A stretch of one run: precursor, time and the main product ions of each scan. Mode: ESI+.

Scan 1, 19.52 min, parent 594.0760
Top, > 50 %: 133.0848	177.1123 | High, 15–50 %: 144.0770	146.0976	166.0898	188.1049	265.1618	283.1773	310.3079	377.2120

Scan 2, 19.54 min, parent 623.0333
Top, > 50 %: 540.0062	623.0319 | High, 15–50 %: 393.9696	413.9760	455.9890	475.9893	477.9915	558.0168 | Mid, 4–15 %: 331.9509	415.9729

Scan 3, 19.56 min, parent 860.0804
Top, > 50 %: 133.0862	177.1100	221.1394	860.0767 | High, 15–50 %: 161.1201	188.1006	254.1425	265.1663	341.3420	857.6020

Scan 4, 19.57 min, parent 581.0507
Top, > 50 %: 133.0864	177.1129 | High, 15–50 %: 144.0766	166.0912	175.0967	188.1019	221.1364	283.1735	377.2106	421.2397

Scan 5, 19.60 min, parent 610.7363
Top, > 50 %: 133.0853	177.1124 | High, 15–50 %: 144.0761	166.0897	188.1028	210.1129	221.1342	283.1760	377.2114	421.2397

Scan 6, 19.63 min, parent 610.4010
Top, > 50 %: 133.0856	177.1114 | High, 15–50 %: 166.0908	188.1047	210.1152	221.1395	283.1764	333.1915	377.2134	421.2444

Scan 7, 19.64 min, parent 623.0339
Top, > 50 %: 540.0044	623.0336 | High, 15–50 %: 393.9714	455.9880	477.9893	558.0157 | Mid, 4–15 %: 413.9793	415.9699	475.9914	541.0039

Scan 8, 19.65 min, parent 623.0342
Top, > 50 %: 540.0077	623.0312 | High, 15–50 %: 393.9713	455.9875	475.9951	477.9894	558.0201 | Mid, 4–15 %: 351.9618	413.9756	541.0143

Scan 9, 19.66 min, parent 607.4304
Top, > 50 %: 133.0862	177.1123 | High, 15–50 %: 166.0919	188.1034	221.1382	232.1268	239.1499	283.1725	333.1871	377.2133

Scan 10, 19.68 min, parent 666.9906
Top, > 50 %: 173.1530 | High, 15–50 %: 115.1103	117.0897	231.1954	233.1775	329.2496	429.2751 | Mid, 4–15 %: 174.1553	175.1301	371.2414

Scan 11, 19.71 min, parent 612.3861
Top, > 50 %: 612.3819 | High, 15–50 %: 133.0865	144.0765	177.1135	188.1060	283.1760	377.2115	421.2369 | Mid, 4–15 %: 333.1871	437.2389

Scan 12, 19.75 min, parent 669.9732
Top, > 50 %: 669.9678 | High, 15–50 %: 173.1525 | Mid, 4–15 %: 115.1112	185.1350	214.1542	231.1959	429.2814	543.3809 | Low, ≤ 4 %: 289.2386	311.2155

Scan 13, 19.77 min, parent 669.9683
Top, > 50 %: 669.9681 | High, 15–50 %: 173.1535 | Mid, 4–15 %: 115.1126	185.1342	231.1950	429.2809 | Low, ≤ 4 %: 117.0888	214.1532	487.3197	667.4642

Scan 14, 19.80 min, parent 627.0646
Top, > 50 %: 627.0649 | High, 15–50 %: 133.0849	166.0907	177.1123	188.1024	624.0322 | Mid, 4–15 %: 144.0746	232.1350	333.1868	613.3342

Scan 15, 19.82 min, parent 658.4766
Top, > 50 %: 173.1534	656.0779	656.4137 | High, 15–50 %: 115.1119	117.0906	231.1954	233.1698	641.7335	656.7446 | Mid, 4–15 %: 429.2786

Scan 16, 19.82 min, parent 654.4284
Top, > 50 %: 337.1034	338.1079 | High, 15–50 %: 117.0909	133.0861	166.0936	173.1515	177.1122	221.1383	231.1945	233.1727

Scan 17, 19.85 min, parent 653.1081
Top, > 50 %: 337.1052 | High, 15–50 %: 133.0855	177.1129	338.1074 | Mid, 4–15 %: 144.0763	166.0884	199.1248	210.1183	283.1756	421.2401

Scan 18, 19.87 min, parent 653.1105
Top, > 50 %: 337.1045 | High, 15–50 %: 133.0857	144.0754	166.0927	177.1110	188.1049	210.1122	283.1763	333.1884	338.1068

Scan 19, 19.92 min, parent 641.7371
Top, > 50 %: 641.7394 | High, 15–50 %: 133.0851	166.0883	177.1134	210.1214 | Mid, 4–15 %: 144.0795	188.1042	239.1466	312.2976	377.2130

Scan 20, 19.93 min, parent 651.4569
Top, > 50 %: 337.1049 | High, 15–50 %: 133.0853	177.1120 | Mid, 4–15 %: 144.0763	166.0919	254.1436	283.1754	338.1065	377.2115	585.4094

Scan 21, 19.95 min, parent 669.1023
Top, > 50 %: 133.0837	166.0926	177.1130	188.1052 | High, 15–50 %: 144.0753	173.1531	210.1160	221.1381	254.1447	377.2110

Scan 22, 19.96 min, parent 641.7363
Top, > 50 %: 641.7308 | High, 15–50 %: 144.0776	177.1107 | Mid, 4–15 %: 133.0855	166.0938	175.0923	283.1763	333.1866	377.2119	415.2511

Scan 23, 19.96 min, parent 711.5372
Top, > 50 %: 711.5375 | Mid, 4–15 %: 366.1409	429.2866	585.4084	586.4245	670.7637	686.4327	708.4932	709.1486	709.4811

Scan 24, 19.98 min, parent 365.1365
Top, > 50 %: 365.1363 | High, 15–50 %: 284.2937 | Mid, 4–15 %: 96.0894	131.0071	161.1019	164.9953	251.0421	347.2243	363.1690	363.2524

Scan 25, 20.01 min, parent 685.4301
Top, > 50 %: 685.4270 | High, 15–50 %: 133.0858	221.1391 | Mid, 4–15 %: 144.0768	177.1112	210.1148	323.2932	377.2089	421.2478	615.4214

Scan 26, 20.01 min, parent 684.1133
Top, > 50 %: 133.0852	144.0773	177.1126 | High, 15–50 %: 166.0934	188.1027	199.0936	210.1157	283.1735	333.1923	681.2772

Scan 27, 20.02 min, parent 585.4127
Top, > 50 %: 585.4167 | High, 15–50 %: 165.0533	216.9199	267.0235	583.2635 | Mid, 4–15 %: 164.0851	250.1117	267.1231	538.1620	558.0128

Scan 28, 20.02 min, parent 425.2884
Top, > 50 %: 425.2860 | Mid, 4–15 %: 107.0432	206.0907	251.0867	283.1122	298.1633	315.1283	357.2727	365.1332	381.2762

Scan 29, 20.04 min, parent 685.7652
Top, > 50 %: 685.7632 | High, 15–50 %: 144.0784	166.0919 | Mid, 4–15 %: 133.0856	173.1572	188.1032	210.1145	232.1268	254.1411	377.2099

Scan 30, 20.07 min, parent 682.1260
Top, > 50 %: 177.1122	337.1082	365.1376 | High, 15–50 %: 133.0874	166.0875	188.1038	216.9219	338.1064	366.1374	377.2128

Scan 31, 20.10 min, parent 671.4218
Top, > 50 %: 671.4233 | High, 15–50 %: 133.0865	669.4628 | Mid, 4–15 %: 166.0918	177.1129	188.1021	265.1372	333.1803	342.8685	377.2254

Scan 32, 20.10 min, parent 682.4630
Top, > 50 %: 177.1111	216.9249	365.1363 | High, 15–50 %: 133.0862	188.1023	210.1157	283.1763	337.1059	366.1348	377.2095

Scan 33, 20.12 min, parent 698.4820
Top, > 50 %: 698.4857 | Mid, 4–15 %: 133.0860	173.1547	177.1111	188.1035	221.1402	226.9491	232.1310	251.0353	283.1729

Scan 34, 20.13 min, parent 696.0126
Top, > 50 %: 177.1120	216.9256	226.9507	670.7604 | High, 15–50 %: 133.0841	188.1072	214.1567	377.2087	671.0887	671.4248

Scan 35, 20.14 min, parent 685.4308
Top, > 50 %: 685.4292 | Mid, 4–15 %: 133.0878	144.0777	177.1123	188.1039	216.9236	226.9549	333.1906	615.4269 | Low, ≤ 4 %: 173.1549

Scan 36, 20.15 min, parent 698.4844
Top, > 50 %: 698.4885 | Mid, 4–15 %: 133.0871	177.1149	188.1027	226.9514 | Low, ≤ 4 %: 158.9622	166.0899	232.1300	337.1040	377.2096

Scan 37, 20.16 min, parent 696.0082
Top, > 50 %: 226.9512	671.0853 | High, 15–50 %: 133.0875	177.1127	188.1031	214.1539	216.9217	231.1939	283.1757	670.7581

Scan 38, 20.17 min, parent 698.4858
Top, > 50 %: 698.4865 | Mid, 4–15 %: 226.9514 | Low, ≤ 4 %: 115.1117	133.0870	144.0760	166.0903	173.1530	177.1107	188.1066	214.1537

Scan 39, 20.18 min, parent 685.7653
Top, > 50 %: 685.7631 | Mid, 4–15 %: 133.0876	144.0750	177.1112	188.1031	210.1171	216.9208	226.9522	232.1248	421.2460

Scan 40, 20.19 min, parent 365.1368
Top, > 50 %: 365.1337 | High, 15–50 %: 158.9665 | Mid, 4–15 %: 97.0935	179.0703	226.9540	227.9681	237.1063	252.1842	277.1102	277.1425

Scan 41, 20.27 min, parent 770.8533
Top, > 50 %: 226.9511 | High, 15–50 %: 362.9283 | Mid, 4–15 %: 158.9662	294.9383	430.9119

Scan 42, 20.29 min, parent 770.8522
Top, > 50 %: 226.9500 | High, 15–50 %: 362.9276 | Mid, 4–15 %: 158.9631	227.9530	294.9382	430.9110	498.8973

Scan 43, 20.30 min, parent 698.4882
Top, > 50 %: 698.4859 | Mid, 4–15 %: 173.1543	226.9515 | Low, ≤ 4 %: 115.1122	133.0869	158.9669	231.1964	272.1972	362.9332	429.2815

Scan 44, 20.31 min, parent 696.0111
Top, > 50 %: 115.1132	173.1547	226.9521	231.1932 | High, 15–50 %: 174.1584	214.1549	216.9217	218.9204	352.8988	420.8845

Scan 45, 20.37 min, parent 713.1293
Top, > 50 %: 133.0863	177.1128	188.1036	210.1174	254.1443	283.1741	421.2429 | High, 15–50 %: 131.0735	175.0960	377.2145

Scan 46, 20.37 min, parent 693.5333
Top, > 50 %: 173.1550	226.9529 | High, 15–50 %: 115.1122	117.0910	216.9247	243.1774	289.2365	352.8977	429.2837	487.3286

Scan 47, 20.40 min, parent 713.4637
Top, > 50 %: 133.0842	166.0910	210.1141	283.1778 | High, 15–50 %: 144.0754	177.1134	188.0993	216.9240	226.9480	254.1418

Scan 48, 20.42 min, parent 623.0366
Top, > 50 %: 540.0051	623.0317 | High, 15–50 %: 455.9832	475.9962	477.9897	558.0156 | Mid, 4–15 %: 393.9762	413.9828	415.9661	541.0084

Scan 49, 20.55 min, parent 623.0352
Top, > 50 %: 540.0062	623.0316 | High, 15–50 %: 393.9708	455.9842	475.9912	477.9888	558.0148 | Mid, 4–15 %: 413.9802	415.9697	541.0098

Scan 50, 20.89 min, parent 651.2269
Top, > 50 %: 337.1031 | High, 15–50 %: 338.1092 | Mid, 4–15 %: 217.9410	256.7859	326.0528	339.1071	503.7824	531.2232	603.0174	622.0327

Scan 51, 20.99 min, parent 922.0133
Top, > 50 %: 922.0045 | Mid, 4–15 %: 158.9651	365.1364	480.9217	588.2003	598.8062	621.9752	622.0247	644.0056	783.3167

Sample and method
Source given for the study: Colostethus panamansis
Instrument: maXis
Run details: extract: ethyl acetate; medium: R2A broth; setting: ventral skin
Project: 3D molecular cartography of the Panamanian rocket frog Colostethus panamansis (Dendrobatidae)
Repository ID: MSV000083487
